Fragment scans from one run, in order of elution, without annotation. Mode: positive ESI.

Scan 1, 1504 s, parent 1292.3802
picco 281.098: 17, picco 325.075: 23, picco 341.077: 38, picco 342.104: 44, picco 355.108: 100, picco 356.180: 23, picco 370.995: 68, picco 372.191: 22, picco 429.221: 47, picco 430.132: 44, picco 445.212: 38, picco 446.268: 37, picco 503.174: 34, picco 1189.382: 20, picco 1203.920: 16, picco 1205.133: 54, picco 1206.126: 17, picco 1234.552: 15, picco 1265.518: 17, picco 1275.316: 26, picco 1276.223: 32, picco 1277.245: 21

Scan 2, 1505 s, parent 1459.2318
picco 583.234: 16, picco 584.191: 11, picco 611.334: 14, picco 865.388: 30, picco 866.539: 46, picco 872.822: 10, picco 874.233: 10, picco 892.574: 14, picco 894.596: 10, picco 1162.498: 15, picco 1174.159: 16, picco 1247.374: 11, picco 1248.170: 25, picco 1262.148: 25, picco 1322.331: 12, picco 1336.215: 100, picco 1351.613: 17, picco 1352.365: 19, picco 1371.151: 29, picco 1371.972: 13, picco 1424.409: 24, picco 1440.617: 14

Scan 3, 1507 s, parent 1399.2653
picco 132.860: 5, picco 216.031: 5, picco 256.958: 12, picco 274.970: 100, picco 362.115: 5, picco 508.173: 6, picco 547.464: 9, picco 548.479: 10, picco 549.486: 10, picco 550.485: 10, picco 575.503: 15, picco 576.510: 9, picco 578.518: 13, picco 600.559: 6, picco 616.810: 5, picco 735.555: 6, picco 778.645: 6, picco 914.952: 6, picco 1031.712: 6, picco 1277.801: 6, picco 1291.859: 5, picco 1330.615: 6

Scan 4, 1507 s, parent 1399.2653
picco 547.534: 9, picco 549.612: 16, picco 575.616: 13, picco 576.601: 10, picco 577.627: 15, picco 578.677: 18, picco 821.590: 36, picco 822.598: 32, picco 823.639: 40, picco 824.637: 34, picco 849.549: 49, picco 850.702: 47, picco 851.700: 29, picco 852.642: 36, picco 1100.200: 14, picco 1187.326: 15, picco 1188.274: 39, picco 1276.173: 100, picco 1291.855: 16, picco 1292.504: 13, picco 1311.203: 10, picco 1364.174: 25

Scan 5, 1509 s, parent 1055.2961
picco 149.045: 86, picco 221.085: 100, picco 222.085: 19, picco 225.043: 64, picco 239.095: 38, picco 281.052: 86, picco 282.052: 24, picco 283.049: 18, picco 285.010: 45, picco 299.062: 72, picco 300.062: 22, picco 341.018: 54, picco 342.019: 21, picco 343.016: 17, picco 344.977: 17, picco 355.071: 96, picco 356.071: 39, picco 357.068: 38, picco 359.029: 52, picco 360.030: 20, picco 361.026: 20, picco 415.038: 27

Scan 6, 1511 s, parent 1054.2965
picco 149.045: 79, picco 167.056: 15, picco 221.085: 93, picco 222.085: 21, picco 225.044: 65, picco 239.095: 37, picco 266.999: 15, picco 281.052: 79, picco 282.052: 30, picco 285.010: 43, picco 299.062: 77, picco 300.063: 21, picco 341.018: 55, picco 342.018: 21, picco 344.978: 15, picco 355.071: 100, picco 356.071: 43, picco 359.029: 57, picco 360.030: 19, picco 400.985: 17, picco 415.038: 29, picco 416.037: 22

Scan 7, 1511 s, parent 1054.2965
picco 147.066: 11, picco 149.045: 64, picco 167.056: 9, picco 207.033: 11, picco 209.012: 5, picco 221.085: 78, picco 225.043: 54, picco 239.095: 31, picco 267.000: 13, picco 281.052: 73, picco 285.010: 41, picco 295.104: 4, picco 299.062: 66, picco 326.966: 10, picco 341.019: 54, picco 344.977: 17, picco 355.071: 100, picco 359.029: 52, picco 400.986: 16, picco 415.038: 34, picco 418.997: 5, picco 429.090: 12

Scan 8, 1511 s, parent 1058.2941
picco 149.045: 100, picco 221.085: 93, picco 222.085: 29, picco 223.082: 38, picco 225.043: 69, picco 227.040: 27, picco 239.095: 42, picco 281.052: 68, picco 282.052: 38, picco 283.048: 44, picco 285.010: 44, picco 299.063: 66, picco 301.060: 41, picco 341.019: 37, picco 342.018: 27, picco 343.018: 33, picco 355.072: 70, picco 356.072: 62, picco 357.069: 66, picco 359.031: 40, picco 360.030: 31, picco 361.027: 38

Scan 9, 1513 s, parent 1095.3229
picco 283.349: 14, picco 391.476: 37, picco 604.537: 32, picco 697.698: 77, picco 701.870: 41, picco 703.988: 36, picco 946.655: 30, picco 1006.867: 97, picco 1008.179: 33, picco 1035.646: 42, picco 1044.086: 20, picco 1055.785: 100, picco 1057.867: 85, picco 1058.851: 48, picco 1064.637: 19, picco 1065.600: 71, picco 1075.935: 46, picco 1076.949: 51, picco 1078.030: 64, picco 1084.632: 72, picco 1085.788: 69, picco 1088.802: 72

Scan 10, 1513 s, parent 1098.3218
picco 414.830: 13, picco 577.281: 27, picco 587.761: 13, picco 728.476: 83, picco 759.043: 17, picco 825.701: 35, picco 846.026: 18, picco 865.759: 32, picco 893.878: 27, picco 913.866: 15, picco 930.852: 26, picco 966.611: 22, picco 983.709: 27, picco 1056.698: 35, picco 1066.777: 19, picco 1068.537: 14, picco 1069.447: 23, picco 1074.760: 15, picco 1076.112: 63, picco 1077.533: 23, picco 1080.162: 100, picco 1080.877: 17

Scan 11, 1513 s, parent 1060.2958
picco 267.074: 14, picco 269.045: 14, picco 281.048: 31, picco 282.036: 24, picco 283.044: 36, picco 284.009: 19, picco 285.058: 15, picco 343.107: 18, picco 344.106: 14, picco 355.090: 44, picco 356.098: 57, picco 357.096: 100, picco 358.075: 54, picco 359.145: 49, picco 430.113: 18, picco 431.168: 39, picco 432.170: 37, picco 433.102: 23, picco 505.141: 31, picco 506.145: 32, picco 507.104: 41, picco 1043.195: 21

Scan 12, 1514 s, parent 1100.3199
picco 281.002: 47, picco 355.193: 80, picco 373.196: 37, picco 415.041: 31, picco 429.155: 100, picco 476.350: 22, picco 503.418: 43, picco 563.262: 22, picco 696.465: 25, picco 747.675: 32, picco 843.870: 61, picco 969.571: 27, picco 1008.697: 51, picco 1012.191: 25, picco 1027.113: 29, picco 1039.997: 31, picco 1055.423: 58, picco 1073.728: 21, picco 1076.851: 29, picco 1083.332: 22, picco 1086.707: 21, picco 1088.002: 55

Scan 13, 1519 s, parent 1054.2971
picco 147.065: 17, picco 149.045: 79, picco 207.032: 16, picco 221.085: 97, picco 222.086: 24, picco 225.043: 57, picco 239.095: 34, picco 281.052: 89, picco 282.052: 21, picco 285.010: 42, picco 299.062: 71, picco 300.062: 26, picco 341.018: 51, picco 342.018: 22, picco 344.974: 15, picco 355.071: 100, picco 356.070: 44, picco 359.028: 42, picco 360.031: 17, picco 400.985: 16, picco 415.037: 32, picco 416.037: 17

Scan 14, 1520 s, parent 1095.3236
picco 297.353: 36, picco 613.468: 23, picco 689.531: 37, picco 753.893: 27, picco 870.049: 31, picco 905.970: 54, picco 912.792: 53, picco 949.770: 23, picco 965.786: 28, picco 983.751: 22, picco 985.057: 23, picco 1019.228: 29, picco 1024.233: 43, picco 1037.154: 41, picco 1043.896: 43, picco 1051.140: 30, picco 1052.491: 33, picco 1053.792: 53, picco 1061.426: 68, picco 1078.727: 64, picco 1079.662: 100, picco 1086.638: 51

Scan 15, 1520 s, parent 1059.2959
picco 149.045: 100, picco 151.042: 28, picco 221.085: 72, picco 222.085: 40, picco 223.082: 42, picco 225.044: 55, picco 227.039: 27, picco 239.096: 30, picco 281.051: 55, picco 282.051: 31, picco 283.049: 41, picco 285.011: 30, picco 299.062: 42, picco 300.064: 34, picco 301.060: 44, picco 343.016: 31, picco 355.071: 51, picco 356.071: 41, picco 357.068: 77, picco 358.067: 35, picco 359.032: 26, picco 361.027: 40

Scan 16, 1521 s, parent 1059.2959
picco 266.993: 17, picco 269.008: 20, picco 281.060: 32, picco 282.085: 32, picco 283.022: 34, picco 284.126: 20, picco 343.060: 20, picco 355.100: 61, picco 356.067: 84, picco 357.063: 100, picco 358.101: 50, picco 359.053: 35, picco 429.265: 26, picco 430.129: 27, picco 431.143: 39, picco 432.185: 34, picco 433.199: 23, picco 504.146: 23, picco 505.154: 32, picco 506.141: 38, picco 507.249: 24, picco 1042.251: 20

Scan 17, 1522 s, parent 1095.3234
picco 540.518: 22, picco 586.266: 32, picco 656.675: 26, picco 668.292: 27, picco 775.763: 26, picco 797.830: 23, picco 839.857: 22, picco 851.802: 27, picco 907.797: 36, picco 910.127: 24, picco 939.011: 27, picco 1022.062: 25, picco 1036.024: 79, picco 1036.749: 40, picco 1045.998: 24, picco 1058.229: 34, picco 1059.874: 32, picco 1060.936: 33, picco 1076.102: 62, picco 1077.383: 100, picco 1078.277: 97, picco 1079.349: 66

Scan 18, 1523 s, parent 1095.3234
picco 373.200: 14, picco 738.671: 24, picco 863.633: 14, picco 865.798: 15, picco 912.175: 14, picco 931.899: 19, picco 932.912: 16, picco 1007.191: 17, picco 1010.972: 37, picco 1033.261: 22, picco 1035.474: 48, picco 1036.265: 14, picco 1036.948: 19, picco 1050.823: 25, picco 1051.721: 14, picco 1059.593: 28, picco 1066.130: 39, picco 1075.294: 49, picco 1076.102: 78, picco 1077.201: 86, picco 1078.142: 100, picco 1079.037: 14

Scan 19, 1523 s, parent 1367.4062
picco 281.151: 22, picco 325.172: 17, picco 341.066: 25, picco 342.325: 25, picco 355.088: 100, picco 356.043: 25, picco 357.176: 23, picco 371.210: 56, picco 372.240: 35, picco 373.193: 28, picco 429.189: 56, picco 430.218: 32, picco 431.138: 29, picco 445.170: 69, picco 446.202: 28, picco 503.371: 27, picco 1146.116: 17, picco 1175.474: 16, picco 1279.994: 37, picco 1335.552: 19, picco 1349.403: 20, picco 1350.440: 17

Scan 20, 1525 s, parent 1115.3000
picco 149.045: 76, picco 207.032: 18, picco 221.085: 79, picco 222.085: 20, picco 225.043: 74, picco 239.095: 33, picco 267.000: 20, picco 281.052: 80, picco 282.052: 28, picco 285.010: 51, picco 299.062: 72, picco 300.062: 20, picco 341.018: 77, picco 342.018: 28, picco 344.977: 22, picco 355.071: 100, picco 356.072: 43, picco 359.029: 74, picco 360.030: 21, picco 400.986: 19, picco 415.038: 19, picco 429.088: 16

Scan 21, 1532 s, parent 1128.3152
picco 149.045: 84, picco 207.033: 15, picco 221.085: 100, picco 222.085: 22, picco 225.043: 73, picco 239.095: 35, picco 266.999: 16, picco 281.052: 85, picco 282.052: 24, picco 285.010: 46, picco 299.062: 63, picco 300.062: 23, picco 341.018: 69, picco 342.019: 31, picco 344.977: 18, picco 355.071: 90, picco 356.071: 36, picco 359.029: 65, picco 360.029: 27, picco 400.985: 21, picco 415.038: 27, picco 429.089: 16

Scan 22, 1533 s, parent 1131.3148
picco 149.045: 94, picco 221.085: 100, picco 222.085: 35, picco 223.081: 26, picco 225.044: 69, picco 239.096: 35, picco 281.052: 59, picco 282.052: 33, picco 283.049: 31, picco 285.010: 36, picco 299.062: 54, picco 300.062: 31, picco 301.060: 28, picco 341.018: 46, picco 342.018: 36, picco 343.016: 41, picco 355.071: 59, picco 356.071: 47, picco 357.069: 49, picco 359.029: 44, picco 360.031: 28, picco 361.027: 38

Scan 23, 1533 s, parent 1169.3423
picco 741.567: 46, picco 855.534: 26, picco 898.168: 35, picco 970.776: 38, picco 980.604: 32, picco 1026.495: 62, picco 1056.054: 26, picco 1110.423: 87, picco 1113.732: 94, picco 1116.854: 33, picco 1117.902: 34, picco 1120.781: 31, picco 1123.794: 30, picco 1126.765: 75, picco 1129.998: 32, picco 1133.077: 33, picco 1133.997: 51, picco 1150.311: 31, picco 1152.419: 100, picco 1153.153: 26, picco 1160.618: 49, picco 1164.585: 31

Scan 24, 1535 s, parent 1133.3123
picco 149.045: 94, picco 221.085: 100, picco 222.085: 44, picco 223.081: 46, picco 225.044: 94, picco 226.043: 37, picco 239.096: 30, picco 281.052: 55, picco 282.052: 44, picco 283.048: 42, picco 285.010: 38, picco 299.061: 59, picco 300.064: 30, picco 301.060: 40, picco 341.020: 41, picco 343.018: 39, picco 355.072: 57, picco 356.071: 58, picco 357.069: 87, picco 359.028: 49, picco 360.028: 30, picco 361.024: 40

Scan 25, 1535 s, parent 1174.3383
picco 299.109: 34, picco 355.270: 80, picco 770.831: 39, picco 890.957: 54, picco 916.842: 69, picco 1058.227: 43, picco 1086.081: 85, picco 1095.851: 34, picco 1114.107: 46, picco 1117.588: 67, picco 1119.730: 61, picco 1121.682: 55, picco 1128.240: 100, picco 1131.605: 57, picco 1133.133: 85, picco 1137.937: 32, picco 1141.653: 30, picco 1148.400: 79, picco 1152.569: 42, picco 1155.945: 70, picco 1160.162: 65, picco 1162.924: 29

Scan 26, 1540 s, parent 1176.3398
picco 172.922: 70, picco 196.826: 57, picco 220.814: 60, picco 225.042: 93, picco 248.985: 58, picco 359.007: 69, picco 431.250: 61, picco 437.691: 62, picco 515.147: 71, picco 524.977: 63, picco 551.049: 90, picco 615.080: 74, picco 625.799: 69, picco 643.282: 62, picco 650.593: 71, picco 658.399: 78, picco 922.082: 78, picco 1088.742: 86, picco 1126.545: 75, picco 1160.777: 100, picco 1161.727: 79

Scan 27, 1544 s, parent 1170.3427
picco 343.076: 18, picco 727.594: 16, picco 823.372: 23, picco 919.770: 16, picco 920.393: 13, picco 961.876: 13, picco 1009.676: 14, picco 1037.596: 17, picco 1113.392: 14, picco 1115.013: 100, picco 1117.913: 32, picco 1123.704: 23, picco 1124.680: 22, picco 1128.825: 19, picco 1130.848: 20, picco 1132.414: 19, picco 1144.859: 40, picco 1149.792: 16, picco 1153.055: 44, picco 1159.663: 12, picco 1163.578: 14, picco 1167.707: 16

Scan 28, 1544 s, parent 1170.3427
picco 436.455: 42, picco 1004.608: 32, picco 1066.547: 29, picco 1083.880: 27, picco 1089.315: 50, picco 1112.634: 49, picco 1114.081: 100, picco 1119.724: 28, picco 1127.028: 28, picco 1127.883: 37, picco 1130.790: 41, picco 1133.685: 39, picco 1135.880: 53, picco 1147.719: 62, picco 1149.680: 53, picco 1151.880: 79, picco 1153.169: 32, picco 1153.925: 36, picco 1155.884: 34, picco 1158.538: 65, picco 1161.754: 45, picco 1167.352: 53

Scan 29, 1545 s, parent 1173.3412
picco 799.138: 47, picco 865.888: 62, picco 898.307: 75, picco 999.398: 75, picco 1064.634: 61, picco 1110.272: 57, picco 1113.179: 89, picco 1113.990: 42, picco 1116.039: 61, picco 1116.885: 65, picco 1119.976: 100, picco 1127.298: 48, picco 1138.078: 76, picco 1139.114: 43, picco 1140.759: 49, picco 1141.550: 41, picco 1145.072: 77, picco 1153.913: 56, picco 1155.533: 60, picco 1160.731: 59, picco 1161.474: 88, picco 1163.443: 73

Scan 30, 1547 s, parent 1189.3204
picco 267.079: 18, picco 281.099: 51, picco 282.122: 18, picco 283.119: 15, picco 285.064: 10, picco 299.093: 16, picco 324.986: 24, picco 327.264: 19, picco 341.060: 35, picco 342.052: 12, picco 355.182: 63, picco 356.059: 47, picco 357.167: 25, picco 358.983: 14, picco 429.256: 100, picco 430.209: 52, picco 431.096: 56, picco 503.101: 42, picco 504.205: 18, picco 505.180: 24, picco 1142.910: 10, picco 1172.177: 13

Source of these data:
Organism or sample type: Homo sapiens
Acquired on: LTQ Orbitrap Velos
Time: 0 h
Extract: chloroform/methanol lipid phase (MPLEx)
Material: hepatocarcinoma cell line cells
Treatment: Ebola virus infection
Method: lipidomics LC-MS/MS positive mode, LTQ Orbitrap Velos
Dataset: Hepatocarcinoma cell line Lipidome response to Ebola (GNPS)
